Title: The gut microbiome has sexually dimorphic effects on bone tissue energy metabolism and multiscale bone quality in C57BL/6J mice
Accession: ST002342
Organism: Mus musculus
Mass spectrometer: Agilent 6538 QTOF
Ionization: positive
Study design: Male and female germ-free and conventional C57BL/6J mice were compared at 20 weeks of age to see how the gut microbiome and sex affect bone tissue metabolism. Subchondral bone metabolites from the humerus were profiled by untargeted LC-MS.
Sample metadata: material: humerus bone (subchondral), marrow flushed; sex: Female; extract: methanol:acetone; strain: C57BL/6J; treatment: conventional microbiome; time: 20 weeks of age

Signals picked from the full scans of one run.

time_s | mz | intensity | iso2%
736 | 100.942 | 1.1e3 | -
739 | 241.877 | 1.2e3 | -
739 | 134.940 | 9.4e2 | -
740 | 111.943 | 2.4e3 | -
740 | 285.276 | 2.0e3 | -
740 | 161.101 | 1.4e3 | -
741 | 161.977 | 1.6e3 | -
741 | 172.861 | 1.2e3 | -
741 | 139.100 | 1.1e3 | -
741 | 213.886 | 9.8e2 | -
741 | 124.179 | 8.2e2 | -
743 | 217.097 | 4.0e3 | -
743 | 126.961 | 3.1e3 | -
743 | 236.851 | 2.7e3 | -
743 | 141.957 | 2.2e3 | -
744 | 226.152 | 1.6e3 | -
744 | 204.884 | 1.4e3 | -
744 | 197.910 | 1.3e3 | -
745 | 134.891 | 2.8e3 | -
745 | 102.127 | 1.6e3 | -
745 | 125.960 | 1.1e3 | -
745 | 123.154 | 1.1e3 | -
745 | 122.911 | 1.1e3 | -
745 | 1243.953 | 1.0e3 | -
747 | 114.914 | 1.9e3 | -
747 | 121.086 | 1.6e3 | -
747 | 289.119 | 1.6e3 | -
747 | 226.896 | 1.3e3 | -
748 | 132.075 | 1.7e3 | -
748 | 267.113 | 1.3e3 | -
748 | 158.976 | 1.1e3 | -
749 | 297.164 | 1.4e3 | -
751 | 105.940 | 1.3e3 | -
751 | 175.118 | 9.2e2 | -
753 | 248.893 | 1.7e3 | -
753 | 113.939 | 1.4e3 | -
755 | 115.960 | 2.1e3 | -
755 | 353.263 | 1.6e3 | -
755 | 193.972 | 1.1e3 | -
756 | 141.957 | 2.1e3 | -
756 | 139.104 | 1.5e3 | -
756 | 172.089 | 1.3e3 | -
756 | 243.888 | 1.1e3 | -
758 | 289.155 | 1.7e3 | -
758 | 197.915 | 1.3e3 | -
758 | 128.960 | 1.2e3 | -
758 | 1221.968 | 1.2e3 | -
759 | 217.103 | 4.0e3 | -
759 | 120.964 | 3.4e3 | -
759 | 100.928 | 1.4e3 | -
759 | 109.987 | 1.1e3 | -
759 | 230.900 | 1.0e3 | -
760 | 108.961 | 2.7e3 | -
760 | 111.940 | 2.0e3 | -
760 | 256.902 | 1.3e3 | -
760 | 116.928 | 1.3e3 | -
760 | 118.964 | 1.1e3 | -
760 | 124.175 | 7.5e2 | -
762 | 213.886 | 1.2e3 | -
763 | 285.271 | 2.0e3 | -
763 | 215.119 | 1.6e3 | -
763 | 295.188 | 1.4e3 | -
763 | 116.069 | 1.0e3 | -
763 | 132.899 | 1.0e3 | -
763 | 272.850 | 8.8e2 | -
764 | 132.063 | 1.5e3 | -
764 | 162.916 | 1.5e3 | -
766 | 139.100 | 1.2e3 | -
767 | 126.089 | 1.5e3 | -
768 | 141.953 | 2.1e3 | -
768 | 174.143 | 1.5e3 | -
768 | 114.088 | 1.5e3 | -
770 | 105.940 | 1.5e3 | -
770 | 177.955 | 1.2e3 | -
770 | 148.093 | 1.1e3 | -
770 | 116.947 | 7.5e2 | -
771 | 126.997 | 9.5e2 | -
773 | 162.912 | 1.1e3 | -
774 | 193.904 | 1.8e3 | -
774 | 175.118 | 1.2e3 | -
774 | 140.919 | 1.1e3 | -
774 | 132.899 | 1.1e3 | -
774 | 158.972 | 1.0e3 | -
775 | 220.932 | 1.5e3 | -
775 | 243.888 | 1.5e3 | -
775 | 126.124 | 1.3e3 | -
777 | 243.936 | 1.1e3 | -
777 | 123.154 | 1.0e3 | -
778 | 134.891 | 3.4e3 | -
778 | 214.915 | 2.9e3 | -
778 | 230.884 | 1.9e3 | -
778 | 244.915 | 1.4e3 | -
779 | 217.097 | 4.1e3 | -
779 | 285.276 | 2.1e3 | -
779 | 245.133 | 1.6e3 | -
781 | 217.103 | 5.0e3 | -
781 | 168.933 | 1.4e3 | -
781 | 126.997 | 1.3e3 | -
783 | 289.155 | 1.4e3 | -
783 | 237.869 | 1.0e3 | -
